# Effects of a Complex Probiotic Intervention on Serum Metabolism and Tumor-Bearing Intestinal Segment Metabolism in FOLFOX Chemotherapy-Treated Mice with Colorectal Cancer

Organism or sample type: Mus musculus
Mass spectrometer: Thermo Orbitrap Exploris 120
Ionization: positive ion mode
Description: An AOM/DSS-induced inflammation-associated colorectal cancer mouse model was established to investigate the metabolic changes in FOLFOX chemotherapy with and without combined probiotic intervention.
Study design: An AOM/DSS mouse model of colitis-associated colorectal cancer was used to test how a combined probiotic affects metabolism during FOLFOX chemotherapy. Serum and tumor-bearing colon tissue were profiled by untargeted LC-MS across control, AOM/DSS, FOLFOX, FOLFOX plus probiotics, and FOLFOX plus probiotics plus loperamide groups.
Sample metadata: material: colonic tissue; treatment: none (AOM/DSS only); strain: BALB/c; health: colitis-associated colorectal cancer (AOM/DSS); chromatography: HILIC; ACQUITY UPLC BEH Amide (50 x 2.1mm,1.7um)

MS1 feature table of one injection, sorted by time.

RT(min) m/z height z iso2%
3.41 520.919 2.4e5 - -
3.41 527.879 2.3e5 - -
3.41 100.076 2.3e5 - -
3.41 224.128 2.0e5 - -
3.41 562.929 1.9e5 - -
3.41 377.937 1.9e5 - -
3.41 549.862 1.7e5 - -
3.41 261.130 1.6e5 - -
3.41 634.814 1.5e5 - -
3.41 302.974 1.5e5 - -
3.41 674.833 1.4e5 - -
3.41 531.824 1.4e5 - -
3.41 739.806 1.3e5 - -
3.42 290.884 6.0e5 - -
3.42 295.934 4.4e5 - -
3.42 401.898 4.0e5 - -
3.42 335.926 3.8e5 - -
3.42 487.861 2.3e5 - -
3.42 465.878 2.2e5 - -
3.42 434.971 2.1e5 - -
3.42 633.844 2.0e5 - -
3.42 334.873 1.9e5 - -
3.42 462.820 1.7e5 - -
3.42 648.821 1.4e5 - -
3.42 482.404 1.2e5 - -
3.43 319.895 1.2e6 - -
3.43 425.859 5.0e5 - -
3.43 332.895 3.0e5 - -
3.43 160.097 2.8e5 - -
3.43 132.087 2.2e5 - -
3.43 403.877 2.1e5 - -
3.43 204.098 2.0e5 - -
3.43 260.196 1.9e5 - -
3.43 218.138 1.5e5 - -
3.44 274.187 4.4e5 - -
3.44 356.856 3.1e5 - -
3.44 396.848 1.3e5 - -
3.45 187.108 1.9e6 1 -
3.45 144.102 1.2e6 - -
3.45 437.896 1.8e5 - -
3.45 350.937 1.3e5 - -
3.46 129.066 1.5e6 1 -
3.46 116.082 1.5e6 - -
3.46 253.923 4.4e5 - -
3.46 331.932 4.3e5 - -
3.46 288.203 3.7e5 - -
3.46 265.960 2.5e5 - -
3.46 371.924 2.3e5 - -
3.46 307.970 2.1e5 - -
3.46 347.963 1.9e5 - -
3.46 244.094 1.6e5 - -
3.46 213.931 1.5e5 - -
3.46 100.087 1.4e5 - -
3.46 125.082 1.3e5 - -
3.46 74.071 1.3e5 - -
3.46 120.003 1.3e5 - -
3.46 413.935 1.3e5 - -
3.46 111.055 1.2e5 - -
3.46 130.086 1.2e5 - -
3.46 120.106 1.1e5 - -
3.48 99.055 1.6e6 - -
3.48 97.076 6.3e5 - -
3.48 246.119 4.5e5 - -
3.48 148.096 4.3e5 - -
3.48 189.970 3.1e5 - -
3.48 104.066 3.0e5 - -
3.48 90.091 2.9e5 - -
3.48 75.055 2.8e5 - -
3.48 102.066 2.2e5 - -
3.48 132.066 2.2e5 - -
3.48 120.076 1.8e5 - -
3.48 103.068 1.7e5 - -
3.48 145.133 1.4e5 - -
3.48 76.039 1.4e5 - -
3.48 85.076 1.3e5 - -
3.48 182.092 1.2e5 - -
3.48 100.039 1.1e5 - -
3.48 120.096 1.1e5 - -
3.48 157.097 1.1e5 - -
3.49 88.112 4.1e5 - -
3.49 131.081 4.0e5 - -
3.49 84.081 3.4e5 - -
3.49 229.962 2.6e5 - -
3.49 190.143 1.8e5 - -
3.49 125.071 1.5e5 - -
3.49 165.102 1.4e5 - -
3.50 244.129 1.4e6 1 -
3.50 142.134 1.0e6 1 -
3.50 166.053 5.8e5 - -
3.50 119.118 2.3e5 - -
3.50 91.058 1.6e5 - -
3.50 72.044 1.5e5 - -
3.50 220.092 1.2e5 - -
3.50 120.107 1.1e5 - -
3.50 210.017 1.0e5 - -
3.51 212.974 2.6e5 - -
3.51 184.920 2.5e5 - -
3.51 190.992 2.2e5 - -
3.51 164.029 2.0e5 - -
3.51 270.156 1.9e5 - -
